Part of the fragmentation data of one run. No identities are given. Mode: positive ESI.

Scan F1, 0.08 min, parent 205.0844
{"msms": [[118.0818, 999], [145.0469, 871], [84.9931, 528], [187.0579, 309], [170.0774, 236], [170.1179, 236], [102.9975, 229], [160.1010, 229], [145.0103, 218], [78.9825, 201]]}

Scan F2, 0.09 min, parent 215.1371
{"msms": [[113.9506, 999], [154.9758, 759], [173.1281, 222], [131.9606, 173], [198.1327, 144], [174.0065, 136], [173.0935, 118], [131.0823, 98], [154.9333, 85], [69.9626, 77]]}

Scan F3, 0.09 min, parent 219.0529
{"msms": [[98.9760, 999], [159.0319, 391], [158.9953, 218], [54.9876, 76], [203.1440, 42], [219.0558, 35]]}

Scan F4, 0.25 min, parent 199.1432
{"msms": [[98.9711, 999], [157.9673, 758], [156.0619, 750], [158.0053, 632], [184.0554, 595], [157.0898, 472], [155.0545, 221], [139.9958, 189], [138.9588, 154], [98.9566, 145]]}

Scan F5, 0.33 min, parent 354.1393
{"msms": [[131.0279, 999], [247.1064, 309], [337.0990, 101], [189.0670, 99], [59.0491, 63], [317.0431, 41], [265.1165, 40], [337.1357, 34], [319.1001, 24], [171.0576, 20]]}

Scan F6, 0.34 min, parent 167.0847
{"msms": [[165.0623, 999], [152.0553, 752], [151.0477, 101], [128.0547, 68], [115.0505, 49], [141.0640, 45], [163.0437, 38], [164.0529, 38], [127.0512, 28], [139.0465, 24]]}

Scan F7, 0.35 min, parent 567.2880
{"msms": [[567.2886, 999], [433.2032, 223], [217.1073, 168], [484.8853, 158], [549.7736, 154], [403.0614, 140], [262.9205, 101], [261.1397, 92], [155.0724, 91], [426.9475, 85]]}

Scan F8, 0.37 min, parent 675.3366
{"msms": [[657.1678, 999], [495.1824, 504], [136.9390, 402], [615.0931, 364], [511.1717, 332], [292.8747, 326], [577.2324, 250], [615.2420, 249], [494.9574, 245], [294.8802, 221]]}

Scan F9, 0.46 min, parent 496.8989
{"msms": [[218.9466, 999], [496.9048, 986], [111.0913, 936], [283.0391, 837], [136.9387, 744], [300.9517, 719], [414.9861, 676], [291.0424, 471], [316.9269, 443], [398.9249, 442]]}

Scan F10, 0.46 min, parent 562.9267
{"msms": [[445.1920, 999], [503.1948, 939], [464.9557, 628], [283.0438, 591], [176.8767, 436], [545.1928, 425], [503.1609, 408], [518.9833, 332], [283.0553, 306], [436.9733, 305]]}

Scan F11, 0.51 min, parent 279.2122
{"msms": [[98.9761, 999], [201.0463, 711], [158.9959, 698], [149.0231, 593], [159.0327, 529], [219.0538, 270], [219.0887, 177], [219.0192, 107], [205.0849, 91], [173.0498, 86]]}

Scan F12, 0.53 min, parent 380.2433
{"msms": [[346.0126, 999], [345.2469, 995], [363.2621, 924], [100.1136, 580], [303.1397, 494], [363.3205, 383], [309.2213, 374], [231.1274, 306], [317.2123, 295], [327.2289, 257]]}

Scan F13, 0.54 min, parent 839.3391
{"msms": [[453.1662, 999], [425.1357, 291], [839.3396, 134]]}

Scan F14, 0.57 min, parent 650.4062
{"msms": [[650.4039, 999], [219.1745, 606], [415.2118, 167], [119.0863, 41], [432.2374, 34], [437.1919, 22], [203.1431, 14]]}

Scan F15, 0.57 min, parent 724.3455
{"msms": [[724.3429, 999], [310.1417, 749], [437.1932, 280], [438.2004, 69], [453.1675, 55], [439.2029, 49], [310.2364, 40], [454.1725, 37], [415.2107, 26], [148.1121, 25]]}

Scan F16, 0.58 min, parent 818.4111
{"msms": [[415.2113, 999], [432.2380, 525], [387.1804, 285], [818.4095, 275], [404.2061, 172], [119.0863, 107], [281.1389, 62], [135.0809, 28]]}

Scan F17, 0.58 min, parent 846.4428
{"msms": [[415.2095, 999], [432.2362, 522], [846.4368, 170], [281.1381, 146], [119.0859, 143], [135.0807, 67], [397.2005, 54], [295.1178, 52]]}

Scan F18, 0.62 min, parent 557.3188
{"msms": [[143.1181, 999], [557.3229, 452], [143.1550, 377], [497.2006, 145], [437.1893, 44], [415.2092, 35], [363.1404, 32], [101.1081, 27], [453.1510, 23], [84.0819, 22]]}

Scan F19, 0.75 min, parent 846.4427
{"msms": [[415.2097, 999], [432.2365, 274], [846.4379, 116], [281.1385, 110], [119.0859, 109], [135.0807, 42], [397.2010, 32], [295.1173, 28]]}

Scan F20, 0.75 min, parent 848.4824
{"msms": [[416.2147, 999], [415.2108, 681], [417.2175, 626], [433.2407, 274], [434.2434, 190], [432.2377, 182], [119.0860, 146], [281.1382, 68], [120.0892, 59], [282.1417, 53]]}

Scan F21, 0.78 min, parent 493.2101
{"msms": [[451.1650, 999], [493.2119, 902], [395.1015, 342], [331.1299, 291], [433.1533, 193], [387.1947, 174], [377.0927, 160], [432.8815, 98], [457.3250, 58], [448.1990, 51]]}

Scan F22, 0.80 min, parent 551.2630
{"msms": [[551.2640, 999], [453.1659, 150], [491.1237, 65], [59.0619, 55], [515.3665, 26], [533.3866, 25], [534.3907, 19], [534.1248, 18], [183.1829, 17], [137.0702, 15]]}

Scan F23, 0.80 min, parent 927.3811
{"msms": [[513.1782, 999], [927.3810, 678], [867.3592, 637], [453.1597, 225], [437.1936, 21]]}

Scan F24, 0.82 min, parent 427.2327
{"msms": [[427.2350, 999], [59.0633, 210], [410.3130, 104], [100.1119, 38], [409.2841, 21], [373.2977, 20], [367.2197, 20], [392.2907, 15], [363.3286, 15], [328.2727, 14]]}

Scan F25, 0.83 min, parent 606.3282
{"msms": [[606.3326, 999], [451.1654, 471], [550.2703, 239], [100.1133, 53], [395.1030, 53], [387.1937, 38], [433.1557, 30], [331.1297, 28], [377.0905, 13]]}

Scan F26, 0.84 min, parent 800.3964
{"msms": [[415.2109, 999], [369.1827, 541], [386.2085, 345], [432.2371, 264], [313.1206, 101], [119.0867, 87], [281.1365, 60]]}

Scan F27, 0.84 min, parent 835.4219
{"msms": [[421.2188, 999], [835.4180, 561], [437.1931, 284], [287.1470, 25]]}

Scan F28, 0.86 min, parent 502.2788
{"msms": [[502.2849, 999], [415.2135, 323], [88.0772, 282], [119.0861, 145], [88.1135, 128], [135.0806, 33], [281.1373, 29], [457.2553, 25], [161.1315, 22], [263.1280, 17]]}

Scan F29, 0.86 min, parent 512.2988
{"msms": [[512.2997, 999], [100.1136, 251], [495.2126, 136], [453.1692, 110], [413.1943, 84], [283.1743, 68], [495.3931, 68], [279.1260, 51], [477.3851, 46], [327.1987, 46]]}

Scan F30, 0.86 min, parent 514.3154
{"msms": [[514.3149, 999], [100.1133, 865], [415.2115, 833], [119.0863, 481], [135.0806, 127], [281.1389, 118], [83.0876, 106], [512.6786, 32], [55.0577, 32], [397.1992, 29]]}

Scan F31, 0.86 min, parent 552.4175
{"msms": [[451.1640, 999], [395.1030, 141], [331.1280, 132], [496.2245, 113], [387.1905, 105], [433.1515, 99], [535.3928, 93], [377.0928, 49], [517.3820, 47], [499.3748, 39]]}

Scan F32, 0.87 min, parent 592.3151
{"msms": [[592.3161, 999], [451.1655, 195], [493.2120, 130], [100.1130, 45], [395.1020, 33], [387.1938, 31], [433.1579, 23], [331.1346, 21], [88.1133, 16], [512.4171, 9]]}

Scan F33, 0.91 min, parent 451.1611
{"msms": [[451.1627, 999], [395.1029, 301], [331.1292, 258], [433.1546, 126], [377.0936, 102], [387.1950, 93], [434.1828, 83], [175.0152, 69], [275.0676, 43], [321.0328, 30]]}

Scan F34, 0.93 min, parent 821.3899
{"msms": [[407.1824, 999], [437.1928, 911], [821.3854, 526], [453.1664, 77], [479.2418, 39]]}

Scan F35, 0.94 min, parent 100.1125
{"msms": [[55.0575, 999], [83.0872, 708], [100.1137, 546], [53.0407, 36]]}

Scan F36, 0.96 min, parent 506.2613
{"msms": [[506.2646, 999], [100.1133, 153], [461.2141, 80], [489.3629, 79], [453.3268, 75], [471.3488, 63], [361.2446, 51], [102.1311, 40], [424.1513, 37], [383.9623, 35]]}

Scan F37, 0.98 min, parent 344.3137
{"msms": [[327.0784, 999], [344.3160, 285], [327.0068, 219], [327.1978, 182], [163.0743, 128], [98.9854, 121], [174.9919, 109], [164.0794, 104], [251.0014, 85], [157.1028, 84]]}

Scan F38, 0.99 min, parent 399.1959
{"msms": [[399.1990, 999], [343.1304, 937], [119.0855, 682], [100.1134, 348], [299.1618, 261], [287.0679, 178], [101.1159, 169], [338.9668, 158], [227.0459, 140], [199.0744, 124]]}

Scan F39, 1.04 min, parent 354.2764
{"msms": [[88.1135, 999], [354.2771, 554], [267.1724, 125], [88.0767, 92], [98.9848, 71], [211.1084, 46], [155.0470, 31]]}

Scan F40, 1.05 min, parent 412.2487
{"msms": [[412.2482, 999], [100.1129, 935], [83.0868, 91], [377.3100, 90], [359.2976, 73], [395.3116, 49], [325.2827, 47], [133.0675, 30], [359.2839, 30], [245.1140, 28]]}

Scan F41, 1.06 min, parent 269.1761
{"msms": [[98.9844, 999], [100.9893, 802], [157.0530, 198], [213.1148, 182], [212.1099, 120], [252.1669, 104], [156.0521, 94], [80.9744, 76], [233.2247, 70], [109.1029, 70]]}

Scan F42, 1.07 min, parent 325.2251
{"msms": [[325.2258, 999], [59.0629, 864], [265.1437, 162], [280.1615, 123], [149.0232, 69], [308.2584, 59], [208.1748, 58], [180.1789, 41], [267.1615, 34], [205.0808, 34]]}

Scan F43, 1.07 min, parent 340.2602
{"msms": [[74.0984, 999], [340.2623, 758], [323.2563, 51], [98.9859, 39], [227.0461, 38], [284.1191, 35], [211.1119, 31], [305.2433, 30], [281.1479, 28], [267.1746, 28]]}

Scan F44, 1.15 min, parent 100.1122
{"msms": [[55.0580, 999], [83.0878, 769], [100.1144, 611], [53.0424, 34]]}

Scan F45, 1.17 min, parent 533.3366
{"msms": [[533.3424, 999], [267.1716, 626], [516.3696, 280], [211.1088, 221], [155.0461, 154], [98.9854, 125], [477.2166, 104], [434.2298, 93], [515.3669, 89], [531.7264, 65]]}

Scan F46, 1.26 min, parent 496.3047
{"msms": [[496.3072, 999], [100.1134, 359], [397.2008, 228], [263.1270, 49], [119.0856, 32], [479.3734, 30], [83.0870, 24], [461.3537, 18], [184.0733, 17], [185.0743, 15]]}

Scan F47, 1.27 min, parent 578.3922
{"msms": [[520.3390, 999], [578.3926, 143], [184.0726, 140], [502.3276, 72], [104.1070, 24]]}

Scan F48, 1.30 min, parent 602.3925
{"msms": [[544.3412, 999], [602.3897, 153], [184.0729, 107], [526.3313, 57], [104.1074, 26]]}

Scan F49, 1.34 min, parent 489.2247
{"msms": [[489.2267, 999], [59.0633, 244], [472.2780, 53], [416.2161, 34], [249.1141, 25], [250.1151, 24], [119.0853, 24], [133.0636, 21], [100.1143, 20], [309.1725, 15]]}

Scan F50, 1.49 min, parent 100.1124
{"msms": [[55.0575, 999], [83.0870, 714], [100.1137, 543], [53.0413, 42]]}

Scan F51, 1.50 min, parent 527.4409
{"msms": [[527.4394, 999], [59.0625, 196], [467.1820, 42], [468.2763, 27], [496.3250, 22], [386.2744, 22], [104.1049, 19], [125.1049, 18], [119.0853, 16], [313.2755, 13]]}

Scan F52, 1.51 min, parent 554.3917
{"msms": [[496.3389, 999], [184.0728, 177], [554.3919, 135], [478.3285, 80], [104.1072, 25]]}

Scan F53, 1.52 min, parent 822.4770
{"msms": [[403.2326, 999], [329.1601, 366], [420.2580, 193], [361.2230, 119], [273.0973, 85], [259.1530, 58], [217.0342, 52], [185.0798, 43], [269.1373, 34], [213.0751, 30]]}

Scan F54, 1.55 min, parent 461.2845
{"msms": [[461.2780, 999], [59.0627, 266], [405.1238, 200], [433.1537, 145], [416.2087, 130], [119.0864, 101], [377.0886, 97], [321.0246, 85], [335.1738, 58], [349.0647, 43]]}

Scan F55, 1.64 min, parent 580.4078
{"msms": [[522.3547, 999], [184.0733, 219], [580.4050, 129], [504.3436, 49]]}

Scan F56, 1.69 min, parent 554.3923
{"msms": [[496.3394, 999], [554.3913, 163], [184.0726, 116], [478.3280, 68], [104.1071, 26]]}

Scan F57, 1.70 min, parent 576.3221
{"msms": [[435.1693, 999], [477.2159, 989], [576.3200, 878], [229.0015, 342], [100.1122, 129], [183.0406, 120], [379.1079, 109], [165.0291, 39]]}

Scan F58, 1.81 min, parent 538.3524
{"msms": [[538.3522, 999], [480.3426, 627], [439.2450, 406], [100.1126, 383], [259.0136, 359], [503.4112, 340], [521.4178, 315], [465.1770, 286], [478.1871, 166], [521.2399, 153]]}

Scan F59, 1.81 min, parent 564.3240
{"msms": [[564.3226, 999], [235.1482, 455], [331.1454, 259], [465.2168, 193], [100.1125, 144], [237.1645, 95], [313.1363, 92], [340.2541, 72], [220.1247, 64], [223.1480, 59]]}

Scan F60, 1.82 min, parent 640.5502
{"msms": [[640.5502, 999], [100.1127, 172], [577.4842, 51], [580.4003, 30], [317.2659, 20], [281.2468, 18], [127.1103, 10], [541.3677, 8], [83.0860, 7], [559.4753, 7]]}

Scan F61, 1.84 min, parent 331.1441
{"msms": [[235.1468, 999], [220.1230, 524], [331.1464, 219], [313.1313, 63], [205.1008, 56], [314.1477, 50], [281.1059, 47], [149.0237, 41], [91.0565, 33], [223.1461, 30]]}

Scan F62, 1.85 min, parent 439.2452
{"msms": [[319.1943, 999], [439.2477, 400], [379.2156, 199], [135.0799, 39], [263.1278, 32], [207.0999, 31], [133.0650, 24]]}

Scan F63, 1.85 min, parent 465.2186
{"msms": [[235.1478, 999], [331.1467, 519], [220.1261, 314], [237.1634, 265], [259.0135, 158], [313.1323, 112], [281.1104, 109], [225.0668, 97], [213.0528, 95], [197.0720, 94]]}

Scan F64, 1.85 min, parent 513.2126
{"msms": [[457.1511, 999], [513.2128, 382], [393.1824, 29]]}

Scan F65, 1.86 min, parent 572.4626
{"msms": [[572.4617, 999], [373.2342, 164], [372.2315, 127], [184.0720, 67], [371.2287, 50], [133.0867, 47], [555.4365, 44], [554.3629, 40], [177.1115, 29], [89.0611, 25]]}

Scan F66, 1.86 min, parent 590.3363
{"msms": [[435.1702, 999], [590.3370, 581], [229.0026, 230], [491.2323, 223], [100.1135, 60], [183.0416, 58], [379.1078, 57], [165.0315, 22]]}

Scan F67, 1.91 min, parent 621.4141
{"msms": [[621.4179, 999], [466.1830, 325], [522.3536, 219], [465.1789, 174], [259.0124, 86], [522.2467, 84], [184.0722, 65], [100.1118, 55], [213.0512, 38], [521.2453, 34]]}

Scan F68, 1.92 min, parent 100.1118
{"msms": [[55.0579, 999], [83.0875, 718], [100.1142, 574], [53.0421, 44]]}

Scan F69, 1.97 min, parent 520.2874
{"msms": [[503.2539, 999], [447.1913, 439], [313.1194, 228], [520.2825, 188], [184.0722, 58], [100.1126, 57], [369.1793, 44], [171.1161, 33], [283.1070, 31], [227.0460, 30]]}

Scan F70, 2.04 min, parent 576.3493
{"msms": [[531.2740, 999], [119.0860, 425], [397.2012, 186], [263.1280, 180], [88.1133, 134], [133.0650, 99], [411.1794, 92], [433.1519, 80], [307.1178, 57], [235.1481, 30]]}

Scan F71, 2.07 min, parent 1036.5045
{"msms": [[531.2737, 999], [548.3010, 442], [1036.5103, 340], [397.2016, 60], [119.0860, 37], [411.1806, 32]]}

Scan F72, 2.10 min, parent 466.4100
{"msms": [[466.4088, 999], [431.3502, 174], [239.1505, 160], [449.3627, 118], [403.3540, 82], [413.3405, 79], [421.3534, 43], [389.3435, 28], [133.0882, 21], [413.3544, 19]]}

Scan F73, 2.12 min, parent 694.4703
{"msms": [[694.4623, 999], [574.4204, 260], [579.5336, 201], [184.0737, 148], [634.4282, 143], [100.1134, 109], [573.4184, 50], [595.4886, 26], [577.4888, 22], [677.5052, 20]]}

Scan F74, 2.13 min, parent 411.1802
{"msms": [[310.1699, 999], [411.1776, 654], [133.0648, 430], [351.2005, 280], [308.1546, 97], [327.0756, 67], [370.2018, 61], [347.1189, 59], [277.1013, 52], [327.0602, 44]]}

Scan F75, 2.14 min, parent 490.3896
{"msms": [[378.0940, 999], [490.3824, 740], [434.1571, 532], [377.0901, 461], [100.1125, 313], [321.0280, 269], [322.0316, 262], [147.0207, 122], [310.1705, 81], [433.1487, 71]]}

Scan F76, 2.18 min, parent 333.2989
{"msms": [[151.0993, 999], [89.0624, 391], [98.9862, 375], [59.0626, 318], [250.0782, 238], [315.0142, 201], [249.1405, 178], [316.2040, 134], [207.1281, 108], [150.0696, 92]]}

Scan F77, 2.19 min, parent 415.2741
{"msms": [[295.1950, 999], [355.2137, 237]]}

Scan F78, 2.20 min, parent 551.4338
{"msms": [[295.1949, 999], [551.4332, 965], [534.2874, 295], [119.0867, 63], [120.0895, 33], [238.1699, 22], [414.1978, 21]]}

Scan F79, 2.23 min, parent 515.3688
{"msms": [[515.3654, 999], [265.1771, 223], [247.1657, 156], [273.1824, 141], [100.1121, 122], [416.2150, 98], [411.1700, 81], [291.1933, 77], [119.0841, 41], [101.1149, 35]]}

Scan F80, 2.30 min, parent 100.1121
{"msms": [[55.0582, 999], [83.0881, 703], [100.1146, 541], [53.0423, 44]]}

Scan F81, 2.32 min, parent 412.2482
{"msms": [[100.1133, 999], [412.2470, 938], [83.0878, 92], [395.2560, 42], [325.2771, 38], [395.3500, 28], [377.3351, 27], [327.2309, 25], [55.0563, 21]]}

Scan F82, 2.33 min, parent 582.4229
{"msms": [[524.3701, 999], [582.4218, 143], [184.0737, 106], [506.3599, 76], [104.1071, 23]]}

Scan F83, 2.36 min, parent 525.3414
{"msms": [[184.0728, 999], [507.3630, 703], [185.0755, 337], [104.1080, 232], [342.3082, 74], [125.0000, 66], [105.1108, 66], [86.0975, 41], [523.6975, 41], [448.2918, 33]]}

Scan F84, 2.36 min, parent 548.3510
{"msms": [[548.3573, 999], [531.2728, 793], [489.2839, 345], [119.0851, 233], [397.2016, 89], [488.2798, 78], [263.1272, 78], [133.0642, 62], [411.1794, 55], [307.1151, 38]]}

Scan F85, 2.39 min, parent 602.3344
{"msms": [[602.3376, 999], [433.1548, 170], [100.1124, 64], [262.0507, 50], [377.0880, 23], [341.3070, 18], [532.2478, 12], [532.2670, 10], [321.2640, 9], [322.2661, 9]]}

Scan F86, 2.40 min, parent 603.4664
{"msms": [[321.2099, 999], [603.4661, 731]]}

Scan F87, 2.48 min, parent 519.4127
{"msms": [[239.1618, 999], [484.3719, 366], [303.2310, 287], [502.4170, 266], [501.3912, 194], [313.2899, 178], [331.3063, 173], [484.3986, 154], [483.3734, 148], [382.3807, 142]]}

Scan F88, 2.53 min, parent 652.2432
{"msms": [[635.2860, 999], [184.0736, 351], [579.2304, 192], [185.0727, 146], [644.3193, 113], [592.4727, 101], [553.3514, 97], [100.1117, 53], [186.0820, 48], [637.2969, 45]]}

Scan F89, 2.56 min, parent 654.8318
{"msms": [[637.3029, 999], [638.3080, 527], [581.2411, 507], [582.2452, 162], [525.1788, 151], [337.0226, 47], [393.0854, 46], [654.8299, 38], [526.1830, 32], [469.1175, 29]]}

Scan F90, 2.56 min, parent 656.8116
{"msms": [[639.3101, 999], [637.3040, 890], [583.2476, 359], [581.2397, 321], [656.8064, 302], [654.3315, 126], [640.3123, 106], [527.1841, 100], [582.2443, 96], [525.1801, 77]]}

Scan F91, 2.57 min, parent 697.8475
{"msms": [[637.3028, 999], [659.2850, 997], [638.3070, 404], [581.2421, 269], [697.8448, 159], [582.2457, 85], [100.1131, 63], [525.1775, 61], [660.2910, 36], [337.0248, 22]]}

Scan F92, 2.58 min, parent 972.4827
{"msms": [[637.3023, 999], [654.3301, 375], [972.4786, 275], [581.2404, 166], [638.3103, 40], [525.1749, 25]]}

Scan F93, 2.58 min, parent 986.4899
{"msms": [[682.3602, 999], [637.3049, 966], [986.4921, 415], [654.3301, 230], [581.2391, 129], [525.1774, 35], [660.2946, 25], [676.2687, 24], [659.2864, 23]]}

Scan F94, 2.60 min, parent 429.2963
{"msms": [[309.2102, 999], [429.2986, 279], [369.2346, 185], [411.3195, 36], [383.3329, 22]]}

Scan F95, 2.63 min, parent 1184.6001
{"msms": [[531.2740, 999], [1184.6000, 503], [637.3051, 136], [548.3003, 84], [397.2000, 55], [654.3307, 53], [411.1807, 29], [119.0851, 26]]}

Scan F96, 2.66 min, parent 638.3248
{"msms": [[582.2445, 999], [526.1802, 253], [581.2409, 146], [525.1798, 76], [337.0220, 52], [393.0858, 46], [394.0887, 46], [470.1202, 37], [621.3068, 31], [338.0273, 27]]}

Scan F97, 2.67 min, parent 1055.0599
{"msms": [[736.4103, 999], [737.4144, 930], [524.3738, 523], [736.3776, 403], [659.2889, 220], [524.3585, 78], [993.3363, 54]]}

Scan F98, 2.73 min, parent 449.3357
{"msms": [[449.3372, 999], [59.0626, 430], [366.1748, 50], [414.3331, 36], [348.1855, 33], [431.3167, 27], [350.2917, 25], [100.1087, 20], [431.3395, 18], [431.3600, 18]]}

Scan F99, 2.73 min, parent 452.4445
{"msms": [[239.1472, 999], [452.4463, 773], [435.3686, 561], [100.1117, 521], [133.0870, 199], [353.1875, 136], [417.3263, 125], [89.0616, 123], [353.3144, 115], [236.2039, 90]]}

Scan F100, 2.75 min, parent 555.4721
{"msms": [[555.4703, 999], [59.0632, 159], [327.2007, 63], [100.1126, 52], [538.3902, 37], [328.2018, 32], [502.4340, 21], [284.2579, 12], [538.4426, 11], [221.1909, 10]]}

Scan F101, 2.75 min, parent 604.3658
{"msms": [[604.3656, 999], [74.0981, 199], [531.2736, 64], [323.2741, 27], [119.0856, 24], [559.3026, 24], [324.2859, 22], [544.3860, 19], [487.2776, 17], [461.2448, 14]]}

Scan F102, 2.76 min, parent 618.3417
{"msms": [[531.2737, 999], [88.1134, 413], [119.0855, 211], [88.0771, 158], [397.2017, 127], [263.1280, 80], [411.1806, 64], [133.0645, 42], [307.1187, 38]]}

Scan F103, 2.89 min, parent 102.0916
{"msms": [[60.0477, 999], [102.0928, 775], [60.0835, 162], [58.0676, 89], [74.0975, 65]]}

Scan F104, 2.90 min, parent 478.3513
{"msms": [[88.1140, 999], [478.3527, 665], [88.0779, 306], [461.3637, 33], [165.0916, 25]]}

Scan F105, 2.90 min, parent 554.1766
{"msms": [[371.1019, 999], [355.0696, 681], [554.1738, 291], [223.0638, 242], [281.0515, 209], [266.9990, 184], [537.1496, 104], [207.0326, 94], [297.0830, 50], [519.1356, 50]]}

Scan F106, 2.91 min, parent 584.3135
{"msms": [[539.2608, 999], [584.3125, 951], [351.2001, 293], [483.1858, 282], [373.0951, 271], [567.4596, 267], [371.2262, 264], [100.1115, 208], [371.1025, 171], [219.1696, 148]]}

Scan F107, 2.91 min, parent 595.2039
{"msms": [[595.2070, 999], [59.0621, 292], [560.4667, 175], [578.4828, 167], [560.4862, 149], [559.4813, 143], [577.4777, 138], [279.2293, 91], [578.5063, 78], [542.4480, 68]]}

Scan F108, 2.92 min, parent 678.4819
{"msms": [[184.0731, 999], [618.1785, 517], [100.1125, 216], [618.4526, 118], [642.4680, 85], [617.1858, 79], [125.0011, 28]]}

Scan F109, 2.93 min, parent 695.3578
{"msms": [[695.3550, 999], [635.4540, 237], [580.5391, 119], [59.0633, 41], [657.4403, 23], [636.4528, 19], [355.2162, 19], [100.1125, 17], [659.4399, 15], [637.3632, 14]]}

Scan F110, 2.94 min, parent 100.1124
{"msms": [[55.0581, 999], [83.0876, 690], [100.1144, 520], [53.0424, 43]]}

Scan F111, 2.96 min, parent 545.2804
{"msms": [[435.1674, 999], [545.2787, 427], [229.0017, 339], [183.0406, 155], [379.1073, 101], [165.0311, 40]]}

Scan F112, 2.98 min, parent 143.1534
{"msms": [[143.1550, 999], [101.1086, 212], [59.0629, 128], [84.0824, 107], [102.0936, 69], [60.0461, 17], [58.0676, 9], [101.0385, 9], [83.0459, 8], [125.0661, 7]]}

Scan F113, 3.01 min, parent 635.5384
{"msms": [[635.5335, 999], [355.2165, 346], [59.0636, 127], [353.2013, 35], [319.1897, 34], [100.1125, 19], [353.1737, 15], [250.1703, 13], [494.4014, 12], [101.1085, 11]]}

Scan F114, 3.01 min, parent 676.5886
{"msms": [[676.5831, 999], [616.1730, 201], [100.1120, 199], [557.1605, 39], [577.4853, 39], [559.4470, 26], [184.0722, 20], [616.4416, 15], [674.4417, 14], [83.0842, 11]]}

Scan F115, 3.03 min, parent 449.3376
{"msms": [[449.3368, 999], [59.0627, 403], [389.2499, 196], [367.2822, 129], [243.0192, 112], [147.0214, 51], [361.0889, 41], [366.1700, 38], [117.0108, 38], [417.1621, 35]]}

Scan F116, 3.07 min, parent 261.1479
{"msms": [[98.9769, 999], [160.0383, 521], [140.0026, 474], [141.0059, 433], [201.0631, 355], [99.9791, 242], [159.0345, 187], [244.1320, 147], [219.0900, 139], [202.1184, 134]]}

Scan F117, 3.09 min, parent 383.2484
{"msms": [[323.2251, 999], [383.2531, 279]]}

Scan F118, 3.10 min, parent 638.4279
{"msms": [[638.4224, 999], [59.0627, 200], [621.3053, 58], [582.2543, 51], [593.3517, 46], [593.3746, 33], [363.1703, 21], [526.1788, 18], [582.2192, 17], [581.2281, 17]]}

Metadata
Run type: pooled QC
Method: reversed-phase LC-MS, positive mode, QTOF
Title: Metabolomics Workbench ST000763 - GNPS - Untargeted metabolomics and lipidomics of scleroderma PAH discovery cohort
